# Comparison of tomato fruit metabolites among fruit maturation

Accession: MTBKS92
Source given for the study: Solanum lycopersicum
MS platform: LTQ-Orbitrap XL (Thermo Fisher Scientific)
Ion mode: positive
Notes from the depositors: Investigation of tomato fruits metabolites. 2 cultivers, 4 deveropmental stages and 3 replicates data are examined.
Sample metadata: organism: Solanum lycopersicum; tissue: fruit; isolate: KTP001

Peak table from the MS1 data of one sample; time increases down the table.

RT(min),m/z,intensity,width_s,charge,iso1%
21.29,327.099,5.1e4,16,-,-
21.32,810.415,2.5e5,15,2,90
21.32,657.328,4.6e4,8,2,53
21.32,295.095,4.0e4,6,-,-
21.32,525.286,3.8e4,6,2,76
21.32,644.344,3.6e4,6,-,-
21.35,1050.548,2.2e5,10,1,56
21.35,487.166,2.0e5,10,1,19
21.35,115.039,1.8e5,10,-,-
21.35,473.754,1.7e5,8,2,42
21.35,635.807,1.7e5,8,2,59
21.35,488.759,1.7e5,8,2,48
21.35,576.389,1.7e5,10,1,31
21.35,241.071,1.7e5,10,-,-
21.35,677.783,1.3e5,8,2,52
21.35,619.208,1.3e5,8,1,20
21.35,1271.108,1.3e5,6,-,-
21.35,646.798,1.2e5,11,2,87
21.35,431.530,7.5e4,10,3,52
21.35,976.511,7.4e4,11,1,58
21.35,657.789,7.3e4,11,2,94
21.35,1108.554,6.5e4,10,1,67
21.35,577.712,6.5e4,19,-,-
21.35,647.786,5.7e4,8,2,75
21.35,818.412,5.0e4,19,2,127
21.35,670.788,4.6e4,10,2,81
21.35,223.060,4.5e4,13,-,-
21.35,190.060,4.5e4,26,-,-
21.35,662.262,4.2e4,8,-,-
21.35,190.054,4.2e4,26,-,-
21.35,190.046,4.0e4,24,-,-
21.35,577.640,3.9e4,27,3,107
21.35,190.068,3.9e4,32,-,-
21.35,574.374,3.9e4,11,-,-
21.35,190.075,3.9e4,24,-,-
21.35,271.081,3.5e4,13,-,-
21.35,198.491,3.4e4,17,-,-
21.35,190.035,3.4e4,21,-,-
21.38,442.180,1.7e5,8,3,72
21.38,662.766,1.6e5,8,2,72
21.38,439.196,1.6e5,10,1,19
21.38,407.733,1.1e5,10,2,70
21.38,569.786,9.2e4,8,2,76
21.38,199.292,7.6e4,26,-,-
21.38,191.143,6.9e4,8,-,-
21.38,190.063,5.1e4,15,-,-
21.38,289.092,4.9e4,10,-,-
21.38,577.791,4.3e4,37,-,-
21.38,190.058,4.1e4,55,-,-
21.38,1102.699,3.7e4,21,-,-
21.38,383.173,3.7e4,10,-,-
21.38,198.489,3.6e4,17,-,-
21.38,578.015,3.6e4,17,-,-
21.38,190.038,3.6e4,15,-,-
21.38,472.246,3.4e4,43,-,-
21.38,577.695,3.4e4,17,-,-
21.38,190.052,3.3e4,45,-,-
21.38,421.186,3.2e4,13,-,-
21.38,654.785,3.2e4,8,-,-
21.38,577.894,3.2e4,28,-,-
21.40,474.233,8.5e4,12,-,-
21.40,577.969,7.3e4,10,-,-
21.40,229.143,6.1e4,23,-,-
21.40,190.057,5.1e4,17,-,-
21.40,190.064,4.5e4,28,-,-
21.40,190.072,4.2e4,24,-,-
21.40,190.040,3.9e4,24,-,-
21.40,190.079,3.9e4,26,-,-
21.40,190.033,3.7e4,24,-,-
21.40,190.031,3.5e4,23,-,-
21.40,577.944,3.4e4,12,-,-
21.40,190.090,3.3e4,19,-,-
21.40,190.086,3.3e4,23,-,-
21.43,199.295,8.5e4,16,-,-
21.43,327.081,8.0e4,12,-,-
21.43,577.817,5.8e4,17,-,-
21.43,577.857,5.5e4,19,-,-
21.43,577.884,5.2e4,15,-,-
21.43,199.291,5.1e4,12,-,-
21.43,209.154,4.7e4,14,-,-
21.43,190.050,4.7e4,19,-,-
21.43,190.066,4.6e4,24,-,-
21.43,133.050,4.1e4,13,-,-
21.43,577.912,4.0e4,23,-,-
21.43,190.044,3.9e4,24,-,-
21.43,577.764,3.8e4,55,-,-
21.43,190.083,3.5e4,35,-,-
21.43,592.385,3.5e4,14,-,-
21.43,198.495,3.3e4,18,-,-
21.43,269.138,3.2e4,23,-,-
21.46,392.287,5.2e4,337,-,-
21.46,577.680,3.9e4,28,-,-
21.46,577.750,3.7e4,28,-,-
21.52,327.075,5.4e4,13,-,-
21.55,548.307,1.6e5,9,2,55
21.55,1068.559,1.0e5,11,1,65
21.55,543.296,9.7e4,7,2,37
21.55,612.411,9.5e4,9,1,45
21.55,450.358,6.8e4,9,-,-
21.55,444.751,6.6e4,9,2,37
21.55,378.730,3.4e4,9,-,-
21.58,424.196,3.5e4,13,-,-
21.58,577.848,3.3e4,36,-,-
21.64,235.184,6.2e4,15,-,-
21.64,113.964,4.6e4,44,-,-
21.64,576.270,4.2e4,11,-,-
21.64,919.251,4.0e4,9,-,-
21.64,577.630,3.2e4,18,-,-
21.70,199.297,4.4e4,9,-,-
21.76,388.175,4.2e4,10,-,-
21.76,577.588,4.0e4,16,-,-
21.76,577.688,3.3e4,14,-,-
21.76,307.991,3.2e4,15,-,-
21.79,889.240,9.2e4,12,1,56
21.79,346.222,6.4e4,39,-,-
21.79,677.282,5.2e4,13,1,37
21.79,896.464,4.3e4,10,-,-
21.79,550.228,4.2e4,12,-,-
21.82,327.094,5.8e4,9,-,-
21.87,235.185,5.7e4,11,-,-
21.87,459.222,5.0e4,17,1,33
21.87,577.614,3.7e4,20,-,-
21.92,310.201,5.9e4,11,-,-
21.92,235.176,3.6e4,28,-,-
21.94,811.418,8.1e4,15,-,-
21.94,327.079,6.9e4,17,-,-
21.97,265.143,1.2e5,14,1,18
21.97,482.787,6.3e4,18,-,-
21.97,282.170,3.5e4,9,-,-
21.99,468.270,2.4e5,11,2,41
21.99,247.133,2.1e5,12,1,14
21.99,470.747,7.4e4,15,-,-
21.99,327.075,6.6e4,18,-,-
21.99,319.489,5.9e4,11,3,53
21.99,577.970,5.6e4,5,-,-
21.99,578.034,4.6e4,5,-,-
21.99,577.878,4.4e4,6,-,-
21.99,578.019,4.1e4,14,-,-
21.99,378.730,3.8e4,16,2,54
21.99,577.842,3.6e4,20,-,-
22.01,756.453,1.9e5,12,1,63
22.01,102.279,9.7e4,10,-,-
22.01,199.301,6.5e4,12,-,-
22.01,332.279,6.3e4,8,-,-
22.01,289.092,6.1e4,11,-,-
22.01,229.627,5.2e4,12,-,-
22.01,271.081,4.4e4,15,-,-
22.01,190.072,3.8e4,39,-,-
22.01,577.904,3.7e4,27,-,-
22.01,486.716,3.4e4,16,2,74
22.03,482.285,1.0e5,15,1,20
22.03,501.732,4.1e4,10,-,-
22.03,190.050,3.6e4,44,-,-
22.05,360.220,3.9e4,8,-,-
22.05,471.249,3.8e4,15,-,-
22.05,577.827,3.8e4,20,3,111
22.07,577.984,3.4e4,12,-,-
22.10,577.723,4.7e4,7,-,-
22.12,327.068,4.6e4,7,-,-
22.12,577.799,3.7e4,21,-,-
22.17,534.291,1.5e5,9,1,11
22.17,1050.548,1.3e5,11,1,51
22.17,534.793,4.6e4,11,2,38
22.17,548.306,3.9e4,10,2,58
22.17,577.865,3.4e4,22,-,-
22.20,327.064,5.7e4,16,-,-
22.20,235.176,4.6e4,20,-,-
22.22,577.921,3.2e4,24,-,-
22.25,577.683,4.7e4,10,-,-
22.25,195.123,4.7e4,128,-,-
22.25,235.186,3.3e4,16,-,-
22.28,295.102,1.8e5,17,1,14
22.28,542.288,1.2e5,11,2,49
22.28,457.155,9.3e4,16,1,20
22.28,448.342,7.7e4,11,-,-
22.32,199.300,6.6e4,9,-,-
22.35,670.416,4.6e4,9,-,-
22.38,199.303,7.6e4,22,-,-
22.41,781.329,8.3e4,15,1,39
22.41,650.390,7.6e4,11,-,-
22.47,888.495,5.5e4,13,1,75
22.47,327.086,4.7e4,11,-,-
22.50,576.270,3.4e4,11,-,-
22.54,578.038,3.5e4,13,-,-
22.57,652.405,5.7e4,15,1,40
22.57,235.174,4.9e4,15,-,-
22.57,578.048,3.7e4,19,-,-
22.60,678.370,4.0e4,10,-,-
22.63,235.186,4.0e4,26,-,-
22.66,327.066,5.3e4,21,-,-
22.66,260.186,3.7e4,40,-,-
22.66,552.280,3.6e4,13,-,-
22.73,199.305,6.3e4,27,-,-
22.76,577.902,4.0e4,19,-,-
22.82,709.308,4.0e4,8,-,-
22.88,199.307,5.9e4,11,-,-
22.95,577.790,4.5e4,20,-,-
22.95,951.480,4.2e4,10,1,54
22.95,577.839,3.5e4,24,-,-
23.00,577.309,1.6e5,11,2,50
23.00,163.060,1.5e5,12,-,-
23.00,810.917,1.3e5,25,2,50
23.00,473.754,6.6e4,9,2,62
23.00,259.081,6.1e4,11,-,-
23.00,115.039,5.3e4,11,-,-
23.00,241.071,5.0e4,11,-,-
23.00,565.771,4.8e4,8,-,-
23.00,946.501,3.9e4,9,1,41
23.00,392.727,3.7e4,8,-,-
23.00,576.301,3.2e4,9,-,-
23.02,814.458,4.5e4,11,1,55
23.02,407.733,4.2e4,9,-,-
23.02,123.173,3.6e4,8,-,-
23.02,487.166,3.5e4,9,-,-
23.02,554.780,3.5e4,9,-,-
23.05,235.176,6.3e4,16,-,-
23.05,327.050,5.9e4,11,-,-
23.05,577.977,4.0e4,16,3,113
23.05,367.112,3.5e4,9,-,-
23.05,578.033,3.2e4,16,-,-
23.07,327.038,5.1e4,9,-,-
23.07,577.757,4.0e4,9,-,-
23.07,654.255,3.9e4,14,1,51
23.07,190.057,3.6e4,216,-,-
23.07,190.047,3.4e4,67,-,-
23.10,199.310,7.2e4,23,-,-
23.10,900.496,5.7e4,11,1,73
23.10,577.771,3.4e4,11,-,-
23.18,634.395,4.2e4,7,-,-
23.21,314.139,1.5e5,14,1,16
23.21,577.696,4.3e4,27,-,-
23.21,693.277,4.2e4,13,-,-
23.21,577.707,3.9e4,17,-,-
23.24,466.265,1.7e5,13,1,25
23.24,577.922,3.7e4,10,-,-
23.24,577.744,3.3e4,23,-,-
23.24,659.271,3.2e4,11,-,-
23.27,199.311,6.5e4,24,-,-
23.27,327.063,5.3e4,20,-,-
23.27,577.834,4.6e4,11,-,-
23.27,529.233,3.8e4,13,-,-
23.27,577.718,3.4e4,21,-,-
23.30,578.405,1.2e5,9,1,29
23.33,327.046,4.3e4,9,-,-
23.43,577.933,3.8e4,8,-,-
23.46,436.342,4.6e4,47,1,31
23.49,327.092,5.4e4,19,-,-
23.49,923.282,5.3e4,11,-,-
23.55,578.021,3.6e4,15,-,-
23.58,578.186,3.6e4,24,-,-
23.61,474.358,2.0e5,11,1,28
23.61,457.155,1.4e5,11,1,20
23.61,578.068,3.8e4,19,-,-
23.61,578.082,3.4e4,13,-,-
23.64,325.113,1.6e5,11,1,15
23.64,569.312,6.1e4,9,2,70
23.64,624.265,5.1e4,11,-,-
23.64,1110.570,4.4e4,11,1,77
23.64,577.965,3.3e4,15,-,-
23.67,937.501,6.9e4,11,1,52
23.67,199.313,6.5e4,26,-,-
23.67,327.072,5.2e4,19,-,-
23.67,110.060,4.7e4,24,-,-
23.67,578.143,3.6e4,15,-,-
23.67,578.118,3.4e4,13,-,-
23.71,590.405,4.5e4,13,-,-
23.71,1046.554,4.1e4,9,1,62
23.71,578.263,3.5e4,15,-,-
23.71,578.275,3.3e4,13,-,-
23.74,638.281,1.6e5,13,1,39
23.74,327.077,5.1e4,17,-,-
23.77,199.315,7.6e4,19,-,-
23.80,342.134,4.7e4,13,-,-
23.80,577.999,4.4e4,6,-,-
23.80,235.170,3.3e4,19,-,-
23.83,304.158,5.7e4,13,-,-
23.83,578.124,3.3e4,9,-,-
23.86,388.175,1.4e5,11,1,28
23.86,235.176,4.7e4,11,-,-
23.93,577.885,3.9e4,19,-,-
23.93,577.863,3.4e4,28,-,-
23.99,344.149,1.9e5,15,1,20
23.99,577.911,4.8e4,6,-,-
23.99,577.958,3.5e4,13,-,-
23.99,577.977,3.3e4,11,-,-
24.05,199.317,6.5e4,21,-,-
24.08,466.265,3.9e4,15,-,-
24.18,327.091,6.2e4,13,-,-
24.18,578.008,3.5e4,36,-,-
24.21,199.319,6.6e4,15,-,-
24.21,577.993,3.2e4,17,-,-
24.24,578.091,3.7e4,19,-,-
24.24,578.161,3.7e4,11,-,-
24.24,289.071,3.4e4,11,-,-
24.30,578.292,3.7e4,13,-,-
24.33,172.153,6.2e4,171,-,-
24.33,327.102,5.7e4,15,-,-
24.40,331.205,7.6e4,11,-,-
24.40,578.169,3.6e4,32,-,-
24.40,578.151,3.3e4,8,-,-
24.46,659.271,1.4e5,13,1,32
24.52,577.853,4.6e4,17,-,-
24.55,327.087,5.9e4,17,-,-
24.71,638.281,3.9e4,11,-,-
24.74,199.323,6.8e4,47,-,-
24.77,327.098,5.9e4,8,-,-
24.77,578.189,3.4e4,9,-,-
24.77,578.075,3.2e4,39,-,-
24.80,578.110,4.7e4,26,-,-
24.84,634.395,1.2e5,11,1,40
24.84,1090.543,6.8e4,8,1,53
24.84,235.185,5.9e4,11,-,-
24.84,578.243,3.6e4,41,-,-
24.84,416.373,3.5e4,54,-,-
24.87,588.265,1.3e5,13,1,35
24.87,274.201,4.5e4,65,-,-
24.90,652.405,4.3e4,9,-,-
24.90,237.149,3.3e4,65,-,-
24.96,578.099,3.8e4,32,-,-
24.99,900.495,3.8e4,11,-,-
24.99,577.922,3.4e4,19,-,-
25.02,348.202,3.5e4,141,-,-
25.09,205.143,6.3e4,19,-,-
25.09,257.081,5.1e4,11,-,-
25.12,388.175,2.4e5,13,1,27
25.12,237.187,5.2e4,332,-,-
25.12,636.411,4.0e4,13,-,-
25.15,577.901,3.2e4,24,-,-
25.18,327.118,7.0e4,9,-,-
25.18,577.958,3.7e4,37,-,-
25.21,525.286,1.3e5,9,2,66
25.21,539.301,7.5e4,9,2,44
25.24,414.337,6.7e4,11,1,31
25.27,748.302,8.4e4,11,1,31
25.27,334.222,5.5e4,71,-,-
25.27,235.176,5.5e4,42,-,-
25.27,408.259,3.4e4,126,-,-
25.30,318.191,5.9e4,439,-,-
25.30,235.174,5.4e4,18,-,-
25.30,318.227,4.7e4,145,-,-
25.33,746.274,3.5e4,10,-,-
25.37,611.287,1.1e5,37,-,-
25.37,199.319,9.5e4,37,-,-
25.37,327.111,7.6e4,17,-,-
25.37,818.412,6.9e4,11,2,86
25.37,167.013,6.8e4,281,-,-
25.37,197.117,4.8e4,54,-,-
25.37,1119.725,4.2e4,11,-,-
25.37,578.146,4.1e4,28,-,-
25.37,641.271,3.9e4,35,-,-
25.37,174.128,3.4e4,20,-,-
25.37,504.281,3.3e4,13,-,-
25.40,102.055,1.4e5,858,-,-
25.40,961.520,4.8e4,20,1,26
25.40,578.169,4.4e4,18,-,-
25.40,578.207,4.1e4,21,-,-
25.40,578.034,3.4e4,29,-,-
25.40,283.154,3.4e4,22,-,-
25.43,199.321,8.0e4,15,-,-
25.43,204.087,3.4e4,28,-,-
25.43,577.919,3.3e4,13,3,97
25.46,255.159,6.1e4,147,-,-
25.46,362.217,5.9e4,217,-,-
25.46,578.078,5.1e4,25,-,-
25.46,578.055,4.7e4,28,-,-
25.46,259.081,4.3e4,12,-,-
25.46,253.143,3.9e4,20,-,-
25.49,457.155,2.1e5,12,1,19
25.49,569.312,1.0e5,9,2,64
25.49,960.516,9.5e4,20,-,-
25.49,465.756,4.2e4,7,-,-
25.49,239.164,3.3e4,184,-,-
25.51,199.316,6.6e4,12,-,-
25.51,577.909,5.9e4,10,-,-
25.51,724.281,3.2e4,9,-,-
25.54,327.103,5.8e4,24,-,-
25.54,577.812,3.8e4,9,-,-
25.54,487.166,3.5e4,11,-,-
25.57,125.986,1.1e5,273,-,-
25.57,1065.566,5.4e4,11,1,38
25.60,607.265,7.2e4,206,-,-
25.60,541.299,5.2e4,11,2,60
25.60,201.112,3.6e4,155,-,-
25.64,1063.532,1.8e5,11,1,57
25.64,1098.569,1.6e5,11,1,60
25.64,739.427,5.9e4,9,1,47
25.64,578.114,3.8e4,33,-,-
25.64,578.042,3.4e4,22,-,-
25.67,577.374,5.0e4,19,-,-
25.73,199.320,6.1e4,17,-,-
25.79,230.175,8.3e4,15,-,-
25.79,212.164,6.1e4,11,-,-
25.82,350.217,5.5e4,33,-,-
25.91,578.225,3.6e4,18,-,-
25.96,810.415,2.5e5,22,1,39
25.96,358.171,5.0e4,16,-,-
25.96,334.186,4.8e4,28,-,-
25.96,1038.565,4.6e4,13,-,-
25.96,577.981,4.5e4,10,-,-
25.96,559.756,4.2e4,8,-,-
